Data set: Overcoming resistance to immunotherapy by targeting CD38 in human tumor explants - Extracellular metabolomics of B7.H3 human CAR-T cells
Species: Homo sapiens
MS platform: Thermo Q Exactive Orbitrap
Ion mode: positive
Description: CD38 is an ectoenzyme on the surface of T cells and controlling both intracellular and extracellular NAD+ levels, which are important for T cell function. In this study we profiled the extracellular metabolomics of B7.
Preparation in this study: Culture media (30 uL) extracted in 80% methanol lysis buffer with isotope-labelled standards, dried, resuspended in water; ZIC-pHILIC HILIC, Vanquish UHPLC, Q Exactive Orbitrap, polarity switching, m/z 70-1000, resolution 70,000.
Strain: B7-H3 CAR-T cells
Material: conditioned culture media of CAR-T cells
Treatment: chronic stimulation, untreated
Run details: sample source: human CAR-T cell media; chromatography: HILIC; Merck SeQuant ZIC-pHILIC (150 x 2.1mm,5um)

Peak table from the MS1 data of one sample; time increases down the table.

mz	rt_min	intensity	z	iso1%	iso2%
269.026	9.92	1.4e6	-	-	-
212.005	9.92	9.9e5	-	-	-
148.014	9.92	8.1e5	-	-	-
125.000	9.92	7.6e5	-	-	-
141.066	9.92	6.3e5	-	-	-
153.071	9.92	5.8e5	-	-	-
226.038	9.92	5.7e5	-	-	-
160.074	9.92	5.4e5	-	-	-
218.066	9.92	4.1e5	-	-	-
279.159	9.92	3.8e5	-	-	-
321.140	9.92	3.6e5	-	-	-
184.061	9.92	3.4e5	-	-	-
249.145	9.94	2.6e6	1	14	-
319.161	9.94	1.8e6	1	14	-
200.103	9.94	8.4e5	-	-	-
133.097	9.94	4.8e5	-	-	-
214.099	9.94	4.4e5	-	-	-
309.129	9.96	3.3e6	-	-	-
342.140	9.96	1.4e6	-	-	-
364.122	9.96	1.4e6	-	-	-
154.050	9.96	6.6e5	-	-	-
332.193	9.98	8.1e5	-	-	-
375.151	9.98	4.0e5	-	-	-
356.155	10.00	7.5e5	-	-	-
246.156	10.00	3.2e5	-	-	-
241.130	10.02	2.3e6	1	9	-
259.140	10.02	1.9e6	-	-	-
285.119	10.02	1.7e6	1	13	-
178.009	10.02	1.4e6	-	-	-
218.114	10.02	6.2e5	-	-	-
245.077	10.02	4.0e5	-	-	-
238.092	10.04	2.2e6	1	11	-
271.140	10.04	7.7e5	-	-	-
218.150	10.04	5.6e5	-	-	-
263.087	10.04	5.5e5	-	-	-
329.062	10.04	5.2e5	-	-	-
219.134	10.04	4.8e5	-	-	-
279.119	10.04	3.9e5	-	-	-
177.062	10.05	2.0e6	-	-	-
74.024	10.05	1.8e6	-	-	-
215.018	10.05	1.2e6	-	-	-
202.071	10.05	1.2e6	-	-	-
275.087	10.05	1.1e6	-	-	-
273.003	10.05	9.9e5	-	-	-
252.134	10.05	8.6e5	-	-	-
260.074	10.05	7.9e5	-	-	-
157.061	10.05	7.5e5	-	-	-
289.052	10.05	4.1e5	-	-	-
327.076	10.05	4.1e5	-	-	-
139.012	10.05	3.8e5	-	-	-
212.104	10.05	3.5e5	-	-	-
284.172	10.05	3.4e5	-	-	-
139.055	10.07	3.0e6	-	-	-
92.046	10.07	3.9e5	-	-	-
294.082	10.07	3.7e5	-	-	-
294.985	10.07	3.3e5	-	-	-
134.056	10.09	4.5e5	-	-	-
280.102	10.09	4.0e5	-	-	-
236.077	10.09	3.2e5	-	-	-
172.133	10.11	2.2e6	-	-	-
234.077	10.11	1.2e6	-	-	-
364.122	10.11	1.1e6	-	-	-
228.196	10.11	8.2e5	-	-	-
164.067	10.11	6.6e5	-	-	-
219.098	10.11	6.6e5	-	-	-
192.050	10.11	5.9e5	-	-	-
230.114	10.11	4.1e5	-	-	-
218.102	10.11	3.9e5	-	-	-
277.103	10.11	3.5e5	-	-	-
191.139	10.11	3.3e5	-	-	-
321.093	10.13	1.7e6	1	12	-
149.023	10.13	8.1e5	-	-	-
201.087	10.13	6.8e5	-	-	-
204.098	10.13	3.5e5	-	-	-
88.076	10.15	1.0e6	-	-	-
287.110	10.15	8.3e5	-	-	-
109.101	10.15	4.1e5	-	-	-
307.685	10.15	4.1e5	-	-	-
287.159	10.15	3.9e5	-	-	-
273.119	10.17	2.5e6	1	12	-
166.062	10.17	1.2e6	-	-	-
271.104	10.17	8.5e5	-	-	-
332.095	10.19	4.0e5	-	-	-
370.004	10.19	3.7e5	-	-	-
309.092	10.19	3.3e5	-	-	-
314.009	10.19	3.3e5	-	-	-
234.108	10.21	2.0e6	-	-	-
148.072	10.21	6.7e5	-	-	-
279.155	10.21	4.4e5	-	-	-
232.129	10.21	3.8e5	-	-	-
292.103	10.23	2.9e6	1	12	-
250.092	10.23	2.7e6	1	10	-
335.156	10.23	1.2e6	-	-	-
192.033	10.23	1.1e6	-	-	-
273.130	10.23	6.8e5	-	-	-
192.068	10.23	5.6e5	-	-	-
172.072	10.23	5.5e5	-	-	-
164.056	10.23	5.0e5	-	-	-
346.041	10.23	3.2e5	-	-	-
270.045	10.25	2.7e6	-	-	-
188.053	10.25	2.0e6	-	-	-
123.040	10.25	1.2e6	-	-	-
292.027	10.25	6.7e5	-	-	-
348.022	10.25	5.1e5	-	-	-
146.027	10.25	4.8e5	-	-	-
199.072	10.25	3.9e5	-	-	-
250.051	10.25	3.5e5	-	-	-
263.135	10.27	2.2e6	-	-	-
298.101	10.27	1.8e6	1	12	-
275.135	10.27	1.8e6	1	11	-
324.059	10.27	1.2e6	-	-	-
210.035	10.27	1.1e6	-	-	-
112.051	10.27	9.2e5	-	-	-
383.084	10.27	8.8e5	-	-	-
277.029	10.27	7.0e5	-	-	-
339.121	10.27	6.8e5	-	-	-
244.048	10.27	6.6e5	-	-	-
190.082	10.27	5.8e5	-	-	-
168.138	10.27	5.2e5	-	-	-
166.013	10.27	5.2e5	-	-	-
166.060	10.27	4.4e5	-	-	-
160.108	10.27	3.3e5	-	-	-
166.078	10.29	1.7e6	-	-	-
314.075	10.29	7.2e5	-	-	-
300.645	10.29	7.1e5	-	-	-
361.102	10.29	6.8e5	-	-	-
175.083	10.31	1.1e6	-	-	-
302.098	10.32	2.1e6	1	12	-
255.047	10.32	1.9e6	-	-	-
360.150	10.32	1.6e6	-	-	-
248.124	10.32	1.3e6	-	-	-
167.068	10.32	1.2e6	-	-	-
269.048	10.32	8.0e5	-	-	-
320.035	10.32	6.8e5	-	-	-
74.097	10.32	6.5e5	-	-	-
247.129	10.32	4.6e5	-	-	-
381.079	10.32	3.6e5	-	-	-
343.161	10.32	3.2e5	-	-	-
291.640	10.34	2.2e6	-	-	-
176.056	10.34	1.9e6	-	-	-
304.187	10.34	6.2e5	-	-	-
294.130	10.34	4.0e5	-	-	-
305.146	10.36	7.7e5	-	-	-
332.109	10.38	3.6e5	-	-	-
262.038	10.40	1.8e6	-	-	-
364.122	10.40	8.0e5	-	-	-
245.113	10.40	5.1e5	-	-	-
316.125	10.40	3.7e5	-	-	-
320.109	10.42	9.0e5	-	-	-
255.009	10.42	6.6e5	-	-	-
170.056	10.42	6.0e5	-	-	-
174.998	10.42	4.2e5	-	-	-
239.139	10.44	1.5e6	-	-	-
342.140	10.44	1.1e6	-	-	-
303.082	10.44	9.8e5	-	-	-
144.982	10.44	9.5e5	-	-	-
188.067	10.44	4.3e5	-	-	-
289.151	10.44	3.8e5	-	-	-
329.047	10.44	3.7e5	-	-	-
191.067	10.46	1.6e6	-	-	-
338.119	10.46	1.1e6	-	-	-
247.092	10.46	5.1e5	-	-	-
212.056	10.46	4.0e5	-	-	-
210.061	10.48	9.7e5	-	-	-
236.077	10.48	7.5e5	-	-	-
257.077	10.48	5.7e5	-	-	-
254.087	10.48	4.9e5	-	-	-
258.061	10.48	3.9e5	-	-	-
213.048	10.48	3.2e5	-	-	-
190.108	10.50	1.1e6	-	-	-
202.180	10.50	4.8e5	-	-	-
173.056	10.50	3.6e5	-	-	-
317.146	10.52	9.6e5	-	-	-
172.108	10.52	8.6e5	-	-	-
215.114	10.52	4.8e5	-	-	-
228.062	10.52	4.0e5	-	-	-
307.161	10.52	3.8e5	-	-	-
318.130	10.52	3.6e5	-	-	-
278.987	10.54	3.3e6	1	6	13
155.082	10.54	3.3e6	1	8	-
231.098	10.54	2.6e6	1	11	-
296.098	10.54	2.3e6	1	14	-
74.024	10.54	7.7e5	-	-	-
912.597	10.54	3.9e5	-	-	-
327.140	10.54	3.3e5	-	-	-
284.995	10.56	1.2e6	-	-	-
282.145	10.56	7.0e5	-	-	-
245.023	10.56	6.0e5	-	-	-
261.156	10.56	5.6e5	-	-	-
525.020	10.56	5.4e5	-	-	-
304.027	10.56	4.5e5	-	-	-
271.027	10.56	4.1e5	-	-	-
371.058	10.56	3.6e5	-	-	-
309.129	10.57	1.9e6	1	13	-
151.984	10.57	1.9e6	-	-	-
120.011	10.57	1.4e6	-	-	-
481.055	10.57	9.4e5	-	-	-
285.021	10.57	8.6e5	-	-	-
153.999	10.57	5.1e5	-	-	-
128.071	10.59	3.4e6	-	-	-
